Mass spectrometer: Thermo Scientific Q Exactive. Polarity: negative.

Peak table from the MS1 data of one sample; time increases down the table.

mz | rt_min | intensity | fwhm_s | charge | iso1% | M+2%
87.027 | 5.20 | 5.2e4 | 32 | - | - | -
349.082 | 5.20 | 3.7e4 | 31 | - | - | -
315.181 | 5.20 | 3.5e4 | 35 | - | - | -
132.013 | 5.20 | 3.5e4 | 16 | - | - | -
227.129 | 5.20 | 3.1e4 | 24 | - | - | -
84.028 | 5.21 | 1.8e5 | 37 | - | - | -
183.060 | 5.21 | 9.0e4 | 34 | - | - | -
161.045 | 5.21 | 7.4e4 | 27 | - | - | -
91.031 | 5.21 | 6.9e4 | 6 | - | - | -
179.056 | 5.21 | 6.3e4 | 38 | - | - | -
77.015 | 5.21 | 5.6e4 | 31 | - | - | -
83.050 | 5.21 | 4.4e4 | 13 | - | - | -
205.051 | 5.21 | 3.8e4 | 33 | - | - | -
103.004 | 5.22 | 3.2e5 | 26 | - | - | -
92.975 | 5.22 | 1.8e5 | 114 | - | - | -
83.049 | 5.22 | 6.6e4 | 16 | - | - | -
248.198 | 5.22 | 5.8e4 | 9 | - | - | -
123.946 | 5.22 | 5.6e4 | 17 | - | - | -
125.018 | 5.22 | 3.8e4 | 18 | - | - | -
114.936 | 5.23 | 2.8e5 | 6 | - | - | -
147.030 | 5.23 | 1.7e5 | 25 | - | - | -
124.905 | 5.23 | 1.1e5 | 20 | - | - | -
245.103 | 5.23 | 1.0e5 | 24 | - | - | -
243.082 | 5.23 | 5.2e4 | 36 | - | - | -
84.022 | 5.23 | 3.9e4 | 32 | - | - | -
156.067 | 5.23 | 3.7e4 | 32 | - | - | -
186.077 | 5.23 | 3.6e4 | 78 | - | - | -
219.124 | 5.23 | 3.1e4 | 24 | - | - | -
117.038 | 5.24 | 5.5e4 | 36 | - | - | -
92.063 | 5.25 | 3.3e4 | 8 | - | - | -
185.157 | 5.26 | 9.5e4 | 15 | - | - | -
267.999 | 5.26 | 5.3e4 | 19 | - | - | -
216.099 | 5.26 | 4.4e4 | 13 | - | - | -
120.987 | 5.26 | 4.1e4 | 15 | - | - | -
163.908 | 5.26 | 3.7e4 | 23 | - | - | -
172.106 | 5.26 | 3.1e4 | 37 | - | - | -
182.921 | 5.27 | 1.4e5 | 11 | - | - | -
130.059 | 5.27 | 5.3e4 | 81 | - | - | -
185.045 | 5.27 | 3.2e4 | 47 | - | - | -
231.124 | 5.27 | 3.1e4 | 30 | - | - | -
76.012 | 5.28 | 3.6e4 | 60 | - | - | -
116.935 | 5.29 | 1.3e5 | 30 | - | - | -
217.108 | 5.29 | 7.0e4 | 8 | - | - | -
83.001 | 5.29 | 6.7e4 | 13 | - | - | -
140.963 | 5.30 | 3.4e5 | 5 | - | - | -
171.958 | 5.30 | 2.3e5 | 65 | - | - | -
102.056 | 5.31 | 5.7e4 | 27 | - | - | -
305.023 | 5.32 | 1.2e5 | 38 | - | - | -
226.801 | 5.32 | 5.3e4 | 18 | - | - | -
114.936 | 5.33 | 2.9e5 | 14 | - | - | -
182.921 | 5.33 | 1.5e5 | 4 | - | - | -
125.945 | 5.34 | 4.2e4 | 21 | - | - | -
83.050 | 5.35 | 4.0e4 | 7 | - | - | -
185.082 | 5.36 | 1.9e5 | 21 | - | - | -
157.872 | 5.36 | 1.9e5 | 62 | - | - | -
381.009 | 5.36 | 3.6e4 | 23 | - | - | -
96.970 | 5.37 | 1.3e5 | 25 | - | - | -
137.905 | 5.38 | 3.9e4 | 21 | - | - | -
273.053 | 5.38 | 3.7e4 | 24 | - | - | -
94.972 | 5.40 | 6.6e4 | 71 | - | - | -
204.970 | 5.41 | 9.3e4 | 14 | - | - | -
181.009 | 5.41 | 8.9e4 | 14 | - | - | -
270.942 | 5.41 | 4.5e4 | 10 | - | - | -
232.975 | 5.41 | 4.1e4 | 27 | - | - | -
224.023 | 5.41 | 3.8e4 | 31 | - | - | -
76.970 | 5.41 | 3.8e4 | 35 | - | - | -
182.921 | 5.42 | 1.5e5 | 4 | - | - | -
159.869 | 5.42 | 7.4e4 | 61 | - | - | -
345.015 | 5.42 | 4.9e4 | 27 | - | - | -
143.991 | 5.43 | 2.0e5 | 17 | - | - | -
246.981 | 5.43 | 1.6e5 | 16 | - | - | -
83.001 | 5.43 | 5.5e4 | 7 | - | - | -
120.987 | 5.43 | 3.9e4 | 11 | - | - | -
101.981 | 5.43 | 3.6e4 | 14 | - | - | -
286.974 | 5.44 | 6.9e4 | 13 | - | - | -
283.028 | 5.44 | 6.5e4 | 24 | - | - | -
123.858 | 5.44 | 5.2e4 | 6 | - | - | -
387.026 | 5.44 | 4.5e4 | 32 | - | - | -
125.855 | 5.44 | 3.8e4 | 7 | - | - | -
166.994 | 5.44 | 3.2e4 | 14 | - | - | -
134.816 | 5.44 | 3.1e4 | 7 | - | - | -
140.963 | 5.45 | 3.6e5 | 3 | 1 | 5 | -
299.006 | 5.45 | 1.4e5 | 25 | - | - | -
263.012 | 5.45 | 6.3e4 | 20 | - | - | -
215.838 | 5.45 | 4.1e4 | 16 | - | - | -
256.996 | 5.45 | 3.9e4 | 17 | - | - | -
95.980 | 5.45 | 3.3e4 | 14 | - | - | -
174.992 | 5.46 | 2.1e5 | 24 | - | - | -
218.006 | 5.46 | 1.6e5 | 30 | - | - | -
145.014 | 5.46 | 6.3e4 | 25 | - | - | -
328.984 | 5.46 | 5.8e4 | 24 | - | - | -
119.026 | 5.46 | 5.7e4 | 9 | - | - | -
123.989 | 5.46 | 3.3e4 | 14 | - | - | -
141.070 | 5.47 | 3.7e5 | 5 | - | - | -
72.993 | 5.47 | 5.9e4 | 36 | - | - | -
119.947 | 5.47 | 3.2e4 | 10 | - | - | -
224.803 | 5.48 | 1.1e5 | 30 | - | - | -
202.029 | 5.48 | 6.5e4 | 27 | - | - | -
198.954 | 5.48 | 3.8e4 | 10 | - | - | -
99.926 | 5.49 | 3.0e5 | 11 | - | - | -
143.915 | 5.49 | 2.3e5 | 10 | - | - | -
182.921 | 5.49 | 1.7e5 | 4 | - | - | -
172.958 | 5.49 | 1.3e5 | 101 | - | - | -
96.960 | 5.49 | 5.0e4 | 15 | - | - | -
83.001 | 5.49 | 4.5e4 | 3 | - | - | -
244.113 | 5.49 | 3.8e4 | 26 | - | - | -
133.014 | 5.50 | 3.2e5 | 6 | - | - | -
135.030 | 5.50 | 2.5e5 | 12 | - | - | -
116.035 | 5.50 | 1.2e5 | 25 | - | - | -
314.946 | 5.50 | 1.0e5 | 27 | - | - | -
262.955 | 5.50 | 8.1e4 | 2 | - | - | -
133.051 | 5.50 | 7.8e4 | 26 | - | - | -
154.947 | 5.50 | 6.6e4 | 102 | - | - | -
142.996 | 5.50 | 4.4e4 | 9 | - | - | -
144.992 | 5.50 | 3.3e4 | 67 | - | - | -
165.040 | 5.51 | 1.0e5 | 13 | - | - | -
144.067 | 5.51 | 9.6e4 | 27 | - | - | -
74.024 | 5.51 | 8.4e4 | 19 | - | - | -
145.087 | 5.51 | 5.7e4 | 37 | - | - | -
234.976 | 5.52 | 2.5e5 | 33 | - | - | -
156.913 | 5.52 | 1.3e5 | 3 | - | - | -
130.061 | 5.52 | 1.3e5 | 19 | - | - | -
128.045 | 5.52 | 6.8e4 | 18 | - | - | -
122.061 | 5.52 | 6.6e4 | 4 | - | - | -
158.910 | 5.52 | 6.0e4 | 3 | - | - | -
168.030 | 5.52 | 3.1e4 | 20 | - | - | -
113.061 | 5.53 | 3.7e5 | 3 | - | - | -
103.957 | 5.53 | 3.3e5 | 3 | - | - | -
264.094 | 5.53 | 3.3e5 | 2 | - | - | -
363.202 | 5.53 | 1.8e5 | 2 | - | - | -
168.067 | 5.53 | 1.8e5 | 3 | - | - | -
99.045 | 5.53 | 1.7e5 | 3 | - | - | -
105.955 | 5.53 | 1.7e5 | 3 | - | - | -
317.161 | 5.53 | 1.1e5 | 2 | - | - | -
224.165 | 5.53 | 1.0e5 | 3 | - | - | -
215.051 | 5.53 | 9.1e4 | 3 | - | - | -
95.050 | 5.53 | 8.7e4 | 2 | - | - | -
375.202 | 5.53 | 8.6e4 | 3 | - | - | -
299.150 | 5.53 | 7.3e4 | 4 | - | - | -
352.213 | 5.53 | 7.3e4 | 3 | - | - | -
361.187 | 5.53 | 7.3e4 | 3 | - | - | -
391.197 | 5.53 | 7.1e4 | 5 | - | - | -
137.061 | 5.53 | 6.2e4 | 3 | - | - | -
200.054 | 5.53 | 5.3e4 | 5 | - | - | -
179.918 | 5.53 | 5.2e4 | 3 | - | - | -
154.062 | 5.53 | 4.3e4 | 3 | - | - | -
223.028 | 5.53 | 4.0e4 | 5 | - | - | -
153.056 | 5.53 | 3.5e4 | 16 | - | - | -
320.997 | 5.54 | 2.1e5 | 4 | - | - | -
352.030 | 5.54 | 1.9e5 | 3 | - | - | -
180.957 | 5.54 | 1.4e5 | 3 | - | - | -
305.160 | 5.54 | 1.3e5 | 3 | - | - | -
385.040 | 5.54 | 1.1e5 | 4 | - | - | -
421.244 | 5.54 | 8.7e4 | 2 | - | - | -
241.108 | 5.54 | 8.3e4 | 3 | - | - | -
139.076 | 5.54 | 6.5e4 | 5 | - | - | -
403.264 | 5.54 | 5.3e4 | 2 | - | - | -
187.001 | 5.54 | 4.6e4 | 12 | - | - | -
152.047 | 5.54 | 4.6e4 | 3 | - | - | -
195.102 | 5.54 | 4.2e4 | 2 | - | - | -
235.974 | 5.54 | 3.8e4 | 29 | - | - | -
97.977 | 5.55 | 1.0e5 | 2 | - | - | -
186.017 | 5.55 | 4.7e4 | 3 | - | - | -
299.002 | 5.56 | 1.8e5 | 10 | - | - | -
219.006 | 5.56 | 1.3e5 | 10 | - | - | -
392.880 | 5.56 | 1.0e5 | 4 | - | - | -
608.910 | 5.56 | 9.5e4 | 6 | - | - | -
228.064 | 5.56 | 5.9e4 | 5 | - | - | -
263.232 | 5.56 | 5.8e4 | 3 | - | - | -
301.000 | 5.56 | 5.6e4 | 6 | - | - | -
139.976 | 5.56 | 5.3e4 | 3 | - | - | -
785.788 | 5.56 | 5.1e4 | 5 | - | - | -
355.952 | 5.56 | 3.1e4 | 5 | - | - | -
338.969 | 5.57 | 3.8e5 | 9 | - | - | -
630.902 | 5.57 | 2.7e5 | 7 | - | - | -
588.834 | 5.57 | 1.6e5 | 7 | - | - | -
239.997 | 5.57 | 1.4e5 | 11 | - | - | -
258.964 | 5.57 | 1.1e5 | 7 | - | - | -
786.786 | 5.57 | 1.1e5 | 6 | - | - | -
552.876 | 5.57 | 1.0e5 | 6 | - | - | -
396.979 | 5.57 | 1.0e5 | 7 | - | - | -
454.899 | 5.57 | 9.5e4 | 6 | - | - | -
114.980 | 5.57 | 8.3e4 | 13 | - | - | -
745.855 | 5.57 | 8.2e4 | 6 | - | - | -
687.812 | 5.57 | 7.2e4 | 5 | - | - | -
398.977 | 5.57 | 5.9e4 | 3 | - | - | -
230.923 | 5.57 | 5.5e4 | 4 | - | - | -
426.877 | 5.57 | 3.3e4 | 4 | - | - | -
454.918 | 5.57 | 3.3e5 | 6 | - | - | -
746.850 | 5.57 | 3.0e5 | 5 | - | - | -
328.900 | 5.57 | 1.2e5 | 5 | - | - | -
882.764 | 5.57 | 1.1e5 | 6 | - | - | -
355.919 | 5.57 | 7.8e4 | 6 | - | - | -
980.739 | 5.57 | 6.3e4 | 3 | - | - | -
214.049 | 5.57 | 6.1e4 | 5 | - | - | -
534.883 | 5.57 | 5.9e4 | 3 | - | - | -
145.968 | 5.57 | 5.3e4 | 3 | - | - | -
330.898 | 5.57 | 5.3e4 | 5 | - | - | -
826.855 | 5.57 | 5.2e4 | 4 | - | - | -
134.943 | 5.58 | 2.9e5 | 7 | - | - | -
